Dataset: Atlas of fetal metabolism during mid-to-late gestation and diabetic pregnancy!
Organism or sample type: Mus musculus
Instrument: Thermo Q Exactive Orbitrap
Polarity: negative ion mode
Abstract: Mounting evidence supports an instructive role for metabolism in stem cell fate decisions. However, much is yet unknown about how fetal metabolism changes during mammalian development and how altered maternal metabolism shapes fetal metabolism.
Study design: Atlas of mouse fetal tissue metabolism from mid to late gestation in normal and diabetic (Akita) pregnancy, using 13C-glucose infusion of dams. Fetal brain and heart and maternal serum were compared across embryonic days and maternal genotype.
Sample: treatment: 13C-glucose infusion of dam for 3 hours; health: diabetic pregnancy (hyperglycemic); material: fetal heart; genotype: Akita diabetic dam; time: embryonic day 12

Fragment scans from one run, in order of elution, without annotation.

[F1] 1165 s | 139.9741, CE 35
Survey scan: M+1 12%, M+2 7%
#mz rel_int
95.984 100
60.992 68
72.968 22
74.992 14
78.958 9
90.970 9
95.892 8

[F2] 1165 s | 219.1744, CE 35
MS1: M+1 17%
#mz rel_int
219.175 100
60.992 1

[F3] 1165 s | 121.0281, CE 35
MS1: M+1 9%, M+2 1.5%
#mz rel_int
121.028 100
94.992 97
93.033 14
109.058 4
73.029 3
62.996 3

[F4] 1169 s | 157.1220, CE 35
#mz rel_int
157.122 100
74.992 39
90.970 12
113.059 8
75.993 6
60.992 6

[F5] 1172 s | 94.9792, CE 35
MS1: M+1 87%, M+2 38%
#mz rel_int
76.969 100
94.979 74

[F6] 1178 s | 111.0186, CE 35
#mz rel_int
111.019 100
89.208 41
106.807 41
92.721 39
98.412 39
77.408 36
50.883 35
54.547 32

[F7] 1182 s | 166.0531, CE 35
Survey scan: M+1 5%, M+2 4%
#mz rel_int
166.053 100
79.956 37
68.994 16
80.964 3

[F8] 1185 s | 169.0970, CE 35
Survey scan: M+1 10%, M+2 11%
#mz rel_int
169.097 100
71.013 12
125.096 7
152.107 4
94.992 4
53.063 3

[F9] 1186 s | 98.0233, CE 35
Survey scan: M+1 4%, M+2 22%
#mz rel_int
98.023 100
68.994 3
69.992 3
59.013 3
73.073 3

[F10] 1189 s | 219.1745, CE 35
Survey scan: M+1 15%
#mz rel_int
219.175 100
60.992 1

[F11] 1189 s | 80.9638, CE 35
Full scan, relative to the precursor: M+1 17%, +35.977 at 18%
#mz rel_int
80.964 100
60.474 3

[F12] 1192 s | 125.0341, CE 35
#mz rel_int
60.992 100
93.050 95
59.072 92

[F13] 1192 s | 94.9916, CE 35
#mz rel_int
94.992 100
76.969 60
58.971 2

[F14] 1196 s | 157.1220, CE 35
#mz rel_int
157.122 100
90.970 82
74.992 77
75.993 12
113.059 8
60.992 3
120.000 3
113.095 3

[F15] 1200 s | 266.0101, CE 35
#mz rel_int
166.053 100
91.241 4
164.667 3
91.246 3
87.260 3
144.828 3
116.467 3
96.896 3
68.795 2

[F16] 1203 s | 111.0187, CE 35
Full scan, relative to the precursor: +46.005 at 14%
#mz rel_int
111.018 100
108.931 44
96.961 41
82.959 37

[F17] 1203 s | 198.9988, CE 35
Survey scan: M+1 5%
#mz rel_int
128.995 100
58.992 25
68.994 24
60.992 22
146.986 15
154.914 4
154.959 3
130.992 2
78.958 2
172.926 2

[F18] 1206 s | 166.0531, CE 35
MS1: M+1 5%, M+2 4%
#mz rel_int
166.053 100
79.956 33
68.994 10
122.966 3
80.964 3
140.977 2
60.992 1

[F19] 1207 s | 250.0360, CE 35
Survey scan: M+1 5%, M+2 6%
#mz rel_int
166.053 100
79.956 4
214.926 3
201.878 2

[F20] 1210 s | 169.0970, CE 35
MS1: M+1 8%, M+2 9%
#mz rel_int
169.097 100
125.096 6
142.123 6
71.012 5
94.992 4
153.091 4
64.084 3
71.880 3
50.923 3

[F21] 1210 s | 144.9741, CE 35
#mz rel_int
56.994 100
100.984 14
101.059 14
60.992 12
99.041 7
83.049 5
100.924 3

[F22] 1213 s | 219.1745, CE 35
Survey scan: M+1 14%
#mz rel_int
219.175 100
94.992 1
78.957 1

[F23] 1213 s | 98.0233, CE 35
#mz rel_int
98.023 100
68.994 7
68.925 4
60.992 3

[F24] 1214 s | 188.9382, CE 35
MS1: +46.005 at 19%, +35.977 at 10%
#mz rel_int
188.938 100
56.994 60
114.963 14
148.961 13
59.984 9
162.960 4
73.914 3

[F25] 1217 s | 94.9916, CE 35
#mz rel_int
94.991 100
76.969 44
58.970 2

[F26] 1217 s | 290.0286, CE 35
#mz rel_int
166.053 100
91.243 7
258.296 5
149.343 5
81.840 5
82.443 4
104.533 4
87.557 4
61.640 4

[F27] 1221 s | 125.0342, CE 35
#mz rel_int
125.035 100
71.894 59
53.068 52
74.018 52

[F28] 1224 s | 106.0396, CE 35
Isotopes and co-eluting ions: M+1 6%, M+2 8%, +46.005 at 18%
#mz rel_int
106.040 100
103.919 53
87.924 25
65.013 21
64.018 16

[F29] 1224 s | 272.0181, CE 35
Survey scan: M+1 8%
#mz rel_int
166.053 100
79.956 5
60.035 3

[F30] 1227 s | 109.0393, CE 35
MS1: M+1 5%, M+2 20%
#mz rel_int
91.243 100
58.092 84
50.395 72

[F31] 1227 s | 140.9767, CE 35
#mz rel_int
74.992 100
122.966 5
56.994 5
75.993 5
60.992 4
117.039 2

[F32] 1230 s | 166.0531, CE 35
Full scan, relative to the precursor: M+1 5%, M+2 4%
#mz rel_int
166.053 100
79.956 35
68.994 12
122.966 5
80.964 3
140.977 3
60.992 2

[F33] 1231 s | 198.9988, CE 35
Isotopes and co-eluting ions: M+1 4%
#mz rel_int
128.995 100
68.994 28
58.992 23
146.986 16
78.957 7
154.959 7
74.992 2
130.990 2

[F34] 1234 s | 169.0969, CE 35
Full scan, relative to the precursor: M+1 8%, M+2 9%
#mz rel_int
169.097 100
71.013 11
94.992 9
125.096 7
142.122 6
82.029 4

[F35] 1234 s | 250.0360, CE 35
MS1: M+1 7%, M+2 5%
#mz rel_int
166.053 100
79.956 3
166.032 2

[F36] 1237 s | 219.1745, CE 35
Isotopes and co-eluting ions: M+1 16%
#mz rel_int
219.175 100
94.992 1
78.957 1

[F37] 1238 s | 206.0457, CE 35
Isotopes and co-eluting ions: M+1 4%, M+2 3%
#mz rel_int
166.053 100
188.938 8
79.956 8
74.992 6
56.994 6
162.959 3
140.964 3

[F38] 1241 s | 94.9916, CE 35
#mz rel_int
94.992 100
76.969 42
58.970 1

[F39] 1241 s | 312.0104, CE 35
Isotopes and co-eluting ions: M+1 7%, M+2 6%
#mz rel_int
166.053 100
79.956 6
214.844 3
60.008 3
97.050 2
96.976 2
50.981 2

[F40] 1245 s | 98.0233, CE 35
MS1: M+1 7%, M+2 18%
#mz rel_int
98.023 100
68.994 5
50.754 3
57.721 3
78.652 3
75.209 3
62.422 3

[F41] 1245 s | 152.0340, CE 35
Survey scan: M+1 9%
#mz rel_int
152.034 100
78.958 61
122.036 32
65.925 16
63.988 14
104.062 14
83.040 14
50.980 13

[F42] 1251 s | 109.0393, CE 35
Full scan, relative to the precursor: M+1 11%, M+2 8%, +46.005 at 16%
#mz rel_int
68.013 100
72.811 92
72.068 89
81.259 86
72.226 80
90.137 77
76.396 76
69.580 71

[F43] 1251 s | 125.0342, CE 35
#mz rel_int
91.243 100
65.997 70
125.034 63
61.817 50
82.086 47
67.316 45

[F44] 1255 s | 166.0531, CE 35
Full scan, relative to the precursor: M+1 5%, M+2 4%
#mz rel_int
166.053 100
79.956 35
68.994 9
122.966 5
80.964 3
140.977 2
60.992 1

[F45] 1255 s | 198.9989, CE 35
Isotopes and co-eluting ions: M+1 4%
#mz rel_int
128.995 100
68.994 22
58.992 21
146.986 15
154.958 10
78.957 9
172.976 3

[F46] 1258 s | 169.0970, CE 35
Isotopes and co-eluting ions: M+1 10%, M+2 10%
#mz rel_int
169.097 100
71.012 11
125.096 10
142.122 9
94.992 9
165.213 5

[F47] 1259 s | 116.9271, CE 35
#mz rel_int
116.927 100
60.992 52
73.028 26
72.968 21
99.924 18
74.992 4
59.012 4
61.906 2

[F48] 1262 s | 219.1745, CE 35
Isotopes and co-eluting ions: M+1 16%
#mz rel_int
219.175 100
94.992 1

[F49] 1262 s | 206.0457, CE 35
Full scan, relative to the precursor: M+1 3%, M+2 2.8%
#mz rel_int
166.053 100
188.938 7
79.956 7
74.992 6
56.994 4
140.964 2

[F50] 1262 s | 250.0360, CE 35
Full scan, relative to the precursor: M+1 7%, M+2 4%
#mz rel_int
166.053 100
214.925 4

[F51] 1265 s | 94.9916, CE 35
#mz rel_int
94.992 100
76.969 39
58.970 2

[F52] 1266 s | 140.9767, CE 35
#mz rel_int
74.992 100
75.993 7
56.994 5
60.992 3
122.966 3
117.039 2

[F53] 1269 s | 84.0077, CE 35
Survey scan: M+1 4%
#mz rel_int
63.523 100
57.416 96
60.509 87
69.869 86
59.918 84
63.198 82
50.153 80

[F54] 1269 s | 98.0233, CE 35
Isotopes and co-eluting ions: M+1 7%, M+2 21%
#mz rel_int
98.023 100
60.992 3
91.387 3
58.118 3
64.190 3
67.506 3
65.883 3
71.238 3
63.862 3
53.316 3

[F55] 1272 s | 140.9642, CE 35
#mz rel_int
74.992 100
56.994 5
140.965 4
75.993 4
117.039 3
122.906 2

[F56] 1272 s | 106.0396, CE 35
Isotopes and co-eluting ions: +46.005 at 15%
#mz rel_int
106.040 100
103.919 28
65.013 26
87.924 15
64.018 14
85.928 11
65.927 10

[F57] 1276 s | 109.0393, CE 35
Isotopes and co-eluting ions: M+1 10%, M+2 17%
#mz rel_int
86.880 100
73.392 99
72.642 83
74.445 83
58.028 79

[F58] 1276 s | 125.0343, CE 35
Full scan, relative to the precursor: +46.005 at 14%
#mz rel_int
117.873 100
76.101 96
110.036 96
53.962 75

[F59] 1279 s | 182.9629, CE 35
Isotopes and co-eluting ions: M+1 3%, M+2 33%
#mz rel_int
112.960 100
182.963 7
112.984 4
68.994 3
76.990 2
98.050 2
75.956 2

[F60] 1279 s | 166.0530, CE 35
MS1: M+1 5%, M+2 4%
#mz rel_int
166.053 100
79.956 34
68.994 10
122.966 4
80.964 3
140.977 2
60.992 1

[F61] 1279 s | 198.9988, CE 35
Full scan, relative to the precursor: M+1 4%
#mz rel_int
128.995 100
68.994 27
58.992 21
146.986 14
154.959 11
78.957 10
130.991 3
90.970 3

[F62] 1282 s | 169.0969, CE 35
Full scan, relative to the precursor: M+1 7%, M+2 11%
#mz rel_int
169.097 100
94.991 10
71.013 9
125.096 8
150.938 6
67.062 4
85.078 4
94.053 4

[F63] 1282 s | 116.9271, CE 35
#mz rel_int
116.927 100
60.992 35
73.028 21
99.924 18
72.968 16
74.992 5
99.007 3
59.012 2
83.046 2
57.033 2

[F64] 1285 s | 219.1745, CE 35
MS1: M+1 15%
#mz rel_int
219.174 100
78.957 1
94.991 1

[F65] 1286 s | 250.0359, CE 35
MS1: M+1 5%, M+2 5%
#mz rel_int
166.053 100
79.956 3
214.926 3
166.107 2

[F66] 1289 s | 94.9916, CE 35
#mz rel_int
94.991 100
76.969 40
58.970 2

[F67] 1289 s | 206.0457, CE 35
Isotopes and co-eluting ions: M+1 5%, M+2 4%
#mz rel_int
166.053 100
188.938 7
79.956 6
74.992 4
56.994 3
162.958 2

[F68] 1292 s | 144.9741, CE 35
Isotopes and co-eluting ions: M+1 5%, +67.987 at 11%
#mz rel_int
56.994 100
101.059 20
83.049 14
100.984 13
60.992 12
100.924 7
120.076 5

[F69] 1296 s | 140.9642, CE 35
#mz rel_int
74.992 100
75.993 8
56.995 6
140.965 4
60.992 3
117.040 3

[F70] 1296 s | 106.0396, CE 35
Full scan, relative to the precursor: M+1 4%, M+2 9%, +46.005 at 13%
#mz rel_int
106.040 100
87.924 53
103.919 26
65.013 17
100.883 10
80.934 9

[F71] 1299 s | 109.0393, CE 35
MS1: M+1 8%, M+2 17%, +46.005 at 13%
#mz rel_int
76.704 100
80.994 98
50.720 89
55.118 84
59.488 83
56.011 75

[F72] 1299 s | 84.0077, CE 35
#mz rel_int
64.196 100
72.872 97
70.414 90

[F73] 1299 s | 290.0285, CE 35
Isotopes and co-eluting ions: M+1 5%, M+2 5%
#mz rel_int
166.053 100
74.992 5
133.054 5
79.956 4
62.989 4

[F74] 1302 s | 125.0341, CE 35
#mz rel_int
109.335 100
89.643 91
86.341 86
125.034 85

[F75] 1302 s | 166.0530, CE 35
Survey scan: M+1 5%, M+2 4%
#mz rel_int
166.053 100
79.956 34
68.994 9
122.966 4
80.964 3
140.977 2
60.992 1

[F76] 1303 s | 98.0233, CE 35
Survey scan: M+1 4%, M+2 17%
#mz rel_int
98.023 100
68.994 6
91.000 4
66.886 4
87.941 3
50.904 3

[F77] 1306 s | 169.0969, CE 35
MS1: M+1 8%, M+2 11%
#mz rel_int
169.097 100
125.096 11
71.012 8
94.992 7
142.123 5
81.952 5
138.824 4
67.091 4
88.088 4

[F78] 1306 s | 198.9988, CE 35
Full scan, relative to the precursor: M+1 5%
#mz rel_int
128.995 100
68.994 28
58.992 21
146.986 13
78.957 12
154.958 12

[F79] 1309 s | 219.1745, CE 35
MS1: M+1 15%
#mz rel_int
219.174 100
78.958 1
94.991 1

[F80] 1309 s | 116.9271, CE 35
#mz rel_int
116.927 100
60.992 31
73.028 27
99.924 22
72.968 11
74.992 3
59.012 3
99.007 2

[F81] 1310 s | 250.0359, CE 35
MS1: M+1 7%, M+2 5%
#mz rel_int
166.053 100
214.925 2

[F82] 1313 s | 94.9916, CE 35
#mz rel_int
94.992 100
76.969 39
58.971 2

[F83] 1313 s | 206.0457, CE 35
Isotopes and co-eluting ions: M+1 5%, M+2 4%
#mz rel_int
166.053 100
188.938 6
79.956 5
74.992 4
162.959 3

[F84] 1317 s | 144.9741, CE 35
#mz rel_int
56.994 100
101.059 25
60.992 16
100.984 13
83.049 11
100.925 11
99.042 9
124.834 6
74.888 5

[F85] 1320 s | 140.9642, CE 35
#mz rel_int
74.992 100
75.993 6
56.994 4
140.964 4
60.992 3

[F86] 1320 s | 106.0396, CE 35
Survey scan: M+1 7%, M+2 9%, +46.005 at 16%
#mz rel_int
106.040 100
103.919 28
87.924 21
65.013 13
95.951 11

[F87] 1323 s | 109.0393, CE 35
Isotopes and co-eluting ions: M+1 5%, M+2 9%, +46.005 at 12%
#mz rel_int
68.013 100
80.994 64
51.981 47
88.825 46
75.750 44
50.765 42

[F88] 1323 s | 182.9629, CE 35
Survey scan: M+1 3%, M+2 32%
#mz rel_int
112.960 100
182.963 5
112.984 3
160.048 3
174.847 3
142.078 2
68.994 2

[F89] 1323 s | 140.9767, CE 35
#mz rel_int
74.992 100
75.993 7
56.994 5
122.966 3
60.992 2

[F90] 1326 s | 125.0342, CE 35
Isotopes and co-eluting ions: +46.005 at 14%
#mz rel_int
125.034 100
65.997 92
110.036 85
118.537 80
59.668 76
57.391 72

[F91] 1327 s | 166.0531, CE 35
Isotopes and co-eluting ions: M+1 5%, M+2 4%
#mz rel_int
166.053 100
79.956 35
68.994 8
122.966 4
80.964 3
140.977 2
60.992 1

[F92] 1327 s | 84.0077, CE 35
#mz rel_int
51.743 100
54.596 94

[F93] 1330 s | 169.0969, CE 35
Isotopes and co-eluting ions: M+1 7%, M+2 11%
#mz rel_int
169.097 100
71.012 9
94.991 7
125.096 7
166.005 5
140.070 5
68.013 4
50.037 3

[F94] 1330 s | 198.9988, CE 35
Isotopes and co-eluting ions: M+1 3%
#mz rel_int
128.995 100
68.994 26
58.992 23
78.958 14
146.986 13
154.959 9
130.991 3
172.976 2

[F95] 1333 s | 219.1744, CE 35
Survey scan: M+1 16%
#mz rel_int
219.175 100
78.957 1
94.991 1

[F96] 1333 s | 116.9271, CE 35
#mz rel_int
116.927 100
60.992 42
73.028 29
99.924 15
72.968 13
74.992 9
71.049 3
59.013 3
82.879 2
68.071 2

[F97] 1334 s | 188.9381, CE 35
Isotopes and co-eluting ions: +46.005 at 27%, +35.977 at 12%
#mz rel_int
188.938 100
56.994 63
148.960 22
59.984 12
114.964 10
74.993 6
137.181 4
162.958 4
57.078 3
94.996 3

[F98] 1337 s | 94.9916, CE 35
#mz rel_int
94.992 100
76.969 37
58.971 2

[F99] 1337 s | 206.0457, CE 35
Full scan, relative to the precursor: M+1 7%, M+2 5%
#mz rel_int
166.053 100
188.938 9
79.956 7
74.992 6
56.994 3
140.964 3
166.032 2
162.958 2

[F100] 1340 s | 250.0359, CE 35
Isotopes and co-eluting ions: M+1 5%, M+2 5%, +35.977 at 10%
#mz rel_int
166.053 100
79.956 3

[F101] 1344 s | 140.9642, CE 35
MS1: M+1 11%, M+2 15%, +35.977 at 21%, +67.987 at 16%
#mz rel_int
74.992 100
75.993 7
56.994 4
122.966 3
140.965 3
60.992 3

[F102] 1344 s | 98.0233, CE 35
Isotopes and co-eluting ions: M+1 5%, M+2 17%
#mz rel_int
98.023 100
68.994 8
60.992 4
83.563 3
68.467 3

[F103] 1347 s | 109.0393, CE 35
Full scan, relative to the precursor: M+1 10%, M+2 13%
#mz rel_int
91.241 100
68.013 90
105.457 86
107.123 85
106.703 78

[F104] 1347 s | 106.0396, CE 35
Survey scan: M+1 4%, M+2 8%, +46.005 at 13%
#mz rel_int
106.040 100
103.919 24
65.013 16
87.924 16
97.137 8

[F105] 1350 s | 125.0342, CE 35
#mz rel_int
125.034 100
118.783 92
94.292 80
70.641 77
53.013 74

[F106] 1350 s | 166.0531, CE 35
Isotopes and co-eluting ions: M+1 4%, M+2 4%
#mz rel_int
166.053 100
79.956 36
68.994 9
122.966 4
80.964 3
140.977 2
60.992 1

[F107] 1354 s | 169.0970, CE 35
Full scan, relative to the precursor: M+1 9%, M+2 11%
#mz rel_int
169.097 100
142.123 10
125.096 9
94.991 9
71.012 7
102.935 5
67.975 4
56.980 4
75.948 4

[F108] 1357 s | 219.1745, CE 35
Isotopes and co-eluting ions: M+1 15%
#mz rel_int
219.175 100
219.259 1
219.131 1
219.079 1
219.101 1

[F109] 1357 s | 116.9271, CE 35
#mz rel_int
116.927 100
60.992 35
73.028 28
99.924 17
72.968 14
74.992 4
99.007 3
59.013 3
90.970 3
76.990 2

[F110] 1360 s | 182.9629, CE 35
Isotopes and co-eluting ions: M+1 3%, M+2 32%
#mz rel_int
112.960 100
112.984 8
182.963 5
68.994 5
107.964 3
51.929 2

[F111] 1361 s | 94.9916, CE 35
#mz rel_int
94.992 100
76.969 74
58.970 2

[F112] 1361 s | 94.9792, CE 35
#mz rel_int
76.969 100
94.979 80
58.971 3

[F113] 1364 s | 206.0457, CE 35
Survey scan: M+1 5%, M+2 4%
#mz rel_int
166.053 100
79.956 8
188.938 5
74.992 4
56.994 3

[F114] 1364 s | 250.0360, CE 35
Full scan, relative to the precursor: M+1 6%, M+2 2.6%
#mz rel_int
166.053 100
214.926 5

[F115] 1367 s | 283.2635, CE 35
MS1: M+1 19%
#mz rel_int
283.264 100
166.053 1

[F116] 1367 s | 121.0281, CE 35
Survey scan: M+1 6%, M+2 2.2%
#mz rel_int
121.028 100
94.992 96
93.033 13
79.956 4
108.020 4
59.053 3
62.992 3

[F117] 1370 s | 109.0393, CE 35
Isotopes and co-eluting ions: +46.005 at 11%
#mz rel_int
91.244 100
65.997 87
67.029 61
92.199 52

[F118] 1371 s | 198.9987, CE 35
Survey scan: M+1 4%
#mz rel_int
128.995 100
68.994 26
58.992 20
146.986 15
154.958 8
78.958 7
130.992 2
